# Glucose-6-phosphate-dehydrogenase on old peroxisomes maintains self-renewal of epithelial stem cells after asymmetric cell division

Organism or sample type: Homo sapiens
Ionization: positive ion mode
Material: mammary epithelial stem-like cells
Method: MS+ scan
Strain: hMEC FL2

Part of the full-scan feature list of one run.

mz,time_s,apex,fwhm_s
406.100,1170,6.3e3,18
680.400,1200,1.0e4,39
680.400,1247,9.9e3,37
820.700,1267,2.0e4,12
847.700,1267,1.9e4,6
830.700,1283,1.3e6,10
834.700,1283,2.9e4,12
829.800,1286,3.5e6,12
828.700,1286,2.2e5,8
871.800,1286,1.1e5,10
822.700,1286,6.5e4,14
849.700,1288,1.1e5,10
874.700,1290,1.4e5,16
848.700,1292,6.9e4,14
824.700,1302,5.6e4,10
850.700,1304,3.0e5,10
903.800,1304,2.2e5,8
876.700,1306,2.6e5,12
902.700,1308,2.0e5,16
852.800,1316,1.4e5,16
878.800,1318,3.3e5,14
904.800,1318,2.2e5,12
930.800,1320,6.5e4,12
906.800,1330,1.2e5,20
880.800,1330,7.8e4,18
932.800,1332,7.9e4,14
986.900,1340,5.6e4,10
960.900,1340,4.4e4,14
908.800,1340,4.0e4,20
681.400,1349,4.5e3,16
989.900,1351,5.7e4,10
988.800,1351,4.1e4,20
962.900,1351,1.8e4,18
988.900,1353,5.5e4,14
990.900,1361,2.8e4,8
992.900,1363,7.9e3,12
402.100,1373,3.7e3,8
681.400,1391,4.3e3,35
408.300,1397,4.7e3,22
663.400,1434,4.3e3,16
